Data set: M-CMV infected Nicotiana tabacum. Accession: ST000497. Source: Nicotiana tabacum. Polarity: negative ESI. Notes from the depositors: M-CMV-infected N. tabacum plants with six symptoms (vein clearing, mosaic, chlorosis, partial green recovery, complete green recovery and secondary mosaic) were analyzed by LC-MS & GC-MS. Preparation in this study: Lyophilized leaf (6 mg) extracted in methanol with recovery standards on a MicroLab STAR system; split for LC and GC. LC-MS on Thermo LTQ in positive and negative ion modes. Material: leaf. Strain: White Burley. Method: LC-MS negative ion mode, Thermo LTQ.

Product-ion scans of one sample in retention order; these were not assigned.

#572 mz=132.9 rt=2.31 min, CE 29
[
peak 114.9 / 2
peak 132.8 / 100
]

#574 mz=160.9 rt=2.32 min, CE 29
[
peak 72.8 / 10
peak 88.6 / 6
peak 96.9 / 4
peak 100.8 / 11
peak 112.8 / 9
peak 116.8 / 100
peak 130.7 / 18
peak 132.8 / 26
peak 143.0 / 7
peak 161.0 / 16
]

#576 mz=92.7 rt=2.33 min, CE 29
[
peak 91.8 / 20
peak 92.8 / 100
]

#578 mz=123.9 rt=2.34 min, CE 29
[
peak 60.0 / 2
peak 61.8 / 100
peak 78.3 / 4
peak 79.7 / 80
peak 91.8 / 2
peak 103.9 / 4
peak 104.9 / 6
peak 106.1 / 2
peak 123.9 / 30
]

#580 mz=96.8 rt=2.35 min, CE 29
[
peak 52.7 / 4
peak 96.7 / 100
]

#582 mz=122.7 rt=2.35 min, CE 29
[
peak 59.8 / 5
peak 77.7 / 4
peak 122.8 / 100
]

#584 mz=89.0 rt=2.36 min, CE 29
[
peak 88.0 / 23
peak 88.8 / 100
]

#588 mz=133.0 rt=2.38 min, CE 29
[
peak 114.9 / 2
peak 132.9 / 100
]

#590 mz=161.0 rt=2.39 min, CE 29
[
peak 72.7 / 9
peak 88.8 / 5
peak 96.9 / 6
peak 100.7 / 9
peak 112.8 / 9
peak 116.7 / 100
peak 130.9 / 15
peak 132.8 / 21
peak 142.8 / 7
peak 161.0 / 15
]

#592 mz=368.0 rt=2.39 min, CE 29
[
peak 178.9 / 6
peak 190.9 / 2
peak 350.0 / 100
]

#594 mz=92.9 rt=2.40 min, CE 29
[
peak 61.9 / 1
peak 72.0 / 1
peak 72.9 / 1
peak 74.0 / 1
peak 92.7 / 100
]

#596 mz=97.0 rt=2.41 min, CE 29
[
peak 52.7 / 3
peak 66.9 / 1
peak 96.7 / 100
]
